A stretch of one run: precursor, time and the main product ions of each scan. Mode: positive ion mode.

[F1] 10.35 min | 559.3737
90.9772 (8), 125.0927 (7), 203.1296 (7), 227.2105 (8), 300.1508 (8), 457.2882 (6), 459.1591 (6), 485.4447 (7), 488.7473 (7), 512.9576 (6), 515.3177 (22), 556.4066 (9), 557.4473 (8), 559.3815 (100)

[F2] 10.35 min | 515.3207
87.0553 (14), 98.9785 (12), 123.0400 (15), 123.1165 (12), 151.0674 (16), 176.9941 (13), 195.1205 (13), 280.0734 (11), 426.2573 (19), 427.2646 (17), 459.2080 (13), 512.4957 (20), 513.6227 (15), 515.3156 (100)

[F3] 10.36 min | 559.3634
87.0422 (58), 133.0848 (37), 177.0885 (30), 183.0648 (41), 241.1038 (36), 372.2377 (29), 390.9511 (43), 421.2267 (31), 427.2549 (27), 442.8559 (24), 515.3237 (100), 556.3975 (28), 557.3505 (28), 557.4187 (53)

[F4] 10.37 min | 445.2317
184.2042 (17), 295.1864 (11), 306.9765 (15), 348.2857 (22), 353.2136 (12), 383.2209 (14), 399.2360 (20), 400.2344 (24), 407.3141 (11), 443.2097 (10), 443.3020 (85), 443.3319 (100)

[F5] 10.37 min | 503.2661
80.9442 (63), 90.9754 (37), 168.0670 (31), 169.0779 (36), 267.9742 (27), 295.2075 (24), 304.9645 (20), 310.1839 (27), 411.2649 (40), 437.1878 (46), 457.2801 (47), 464.9690 (21), 501.2913 (28), 501.3394 (100)

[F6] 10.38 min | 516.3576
80.9444 (43), 108.9454 (22), 111.0348 (31), 155.0334 (34), 247.0740 (25), 278.9319 (28), 313.9915 (28), 369.2197 (29), 383.1496 (22), 411.2712 (24), 427.2656 (28), 469.3035 (28), 479.3277 (100), 514.4868 (25)

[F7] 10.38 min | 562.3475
87.0425 (9), 189.0488 (7), 282.2792 (22), 391.4505 (8), 394.9940 (11), 457.2784 (7), 479.3328 (10), 515.3163 (28), 532.2208 (9), 536.3607 (13), 559.3788 (100), 559.5148 (57), 560.3901 (32), 560.5269 (35)

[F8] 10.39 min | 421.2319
83.0862 (5), 141.0879 (6), 146.9801 (6), 158.9656 (5), 195.1272 (5), 203.0527 (5), 205.1105 (6), 209.1809 (6), 216.9176 (5), 221.0535 (15), 283.1736 (8), 321.1434 (5), 419.2792 (6), 421.2349 (100)

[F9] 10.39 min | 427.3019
90.9763 (4), 137.0588 (6), 163.1015 (6), 167.0690 (5), 210.1094 (6), 267.1203 (5), 271.0910 (6), 356.9845 (5), 381.3020 (4), 386.9863 (4), 412.9397 (5), 425.1874 (7), 427.3001 (100)

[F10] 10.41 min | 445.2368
139.0721 (7), 191.1368 (4), 257.0117 (7), 329.1767 (5), 353.2256 (3), 383.9918 (4), 399.1627 (4), 399.2346 (11), 400.2403 (5), 402.9623 (4), 442.1036 (4), 443.2937 (15), 443.3361 (9), 445.2400 (100)

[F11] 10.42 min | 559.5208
87.0410 (10), 133.0841 (5), 137.1314 (4), 203.1277 (5), 204.1449 (4), 261.1712 (4), 272.9518 (4), 343.1335 (4), 395.2159 (4), 424.1274 (4), 469.3163 (8), 515.3294 (10), 557.3972 (7), 559.5210 (100)

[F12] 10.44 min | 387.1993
82.9425 (5), 282.1918 (4), 283.1639 (4), 299.1757 (4), 341.1884 (11), 353.1702 (4), 385.1896 (6), 385.2208 (7), 385.2580 (31), 385.2962 (5), 387.1986 (100)

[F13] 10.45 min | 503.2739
109.0982 (18), 123.0528 (25), 217.0486 (23), 223.0564 (31), 369.0788 (22), 399.2305 (35), 438.1894 (25), 439.0824 (17), 443.2934 (16), 457.2663 (100), 458.2766 (24), 500.3586 (16), 501.3019 (19), 501.3863 (45)

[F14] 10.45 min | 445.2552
106.9669 (21), 216.9003 (25), 240.9570 (35), 265.9311 (44), 283.2640 (27), 341.1929 (41), 364.8067 (47), 387.1828 (36), 399.2323 (100), 400.2333 (93), 401.1887 (31), 426.7115 (32), 443.0004 (28), 443.3304 (93)

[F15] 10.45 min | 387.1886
178.9027 (15), 186.9832 (11), 277.0741 (12), 329.1625 (15), 341.1510 (13), 341.1958 (44), 384.2897 (15), 385.2220 (42), 385.2572 (100), 385.2905 (52)

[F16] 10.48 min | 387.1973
80.9447 (9), 131.0849 (7), 147.1182 (6), 158.9621 (5), 164.1044 (5), 208.9121 (5), 217.0474 (5), 340.9843 (5), 341.1950 (18), 342.2018 (6), 358.8810 (5), 371.2217 (5), 385.2509 (13), 387.1984 (100)

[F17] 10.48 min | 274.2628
80.9489 (87), 145.0216 (100)

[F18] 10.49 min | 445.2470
193.9773 (18), 314.1075 (20), 342.1922 (16), 399.1875 (23), 399.2404 (98), 401.2292 (25), 425.3409 (20), 443.2495 (74), 443.3320 (100)

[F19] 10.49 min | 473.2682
98.9835 (11), 193.1881 (8), 217.9206 (5), 271.0419 (7), 369.2237 (5), 413.0122 (6), 428.0070 (6), 433.0010 (6), 459.7565 (8), 461.3033 (6), 470.1977 (5), 471.2095 (7), 471.2552 (11), 471.3285 (100)

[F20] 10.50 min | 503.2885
90.9774 (4), 115.9607 (4), 203.0535 (5), 299.0471 (6), 336.9692 (4), 337.1756 (3), 368.9835 (4), 399.2376 (3), 438.2106 (4), 457.2712 (14), 500.3525 (4), 501.3376 (12), 501.3796 (6), 503.2860 (100)

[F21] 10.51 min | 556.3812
117.0892 (53), 258.0961 (77), 268.7386 (51), 275.8800 (49), 483.8048 (55), 489.0379 (51), 510.3914 (51), 529.2986 (72), 553.3377 (100), 553.8442 (74), 554.0774 (51), 554.3806 (74), 554.4216 (49), 554.8700 (55)

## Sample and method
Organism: Homo sapiens
MS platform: maXis
Preparation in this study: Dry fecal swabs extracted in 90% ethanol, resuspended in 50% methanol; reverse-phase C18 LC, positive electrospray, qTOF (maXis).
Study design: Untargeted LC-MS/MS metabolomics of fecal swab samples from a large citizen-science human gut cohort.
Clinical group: healthy
Extract: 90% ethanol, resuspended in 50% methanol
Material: feces
Project: AmericanGut3K dataset
Tags: Fecal
MassIVE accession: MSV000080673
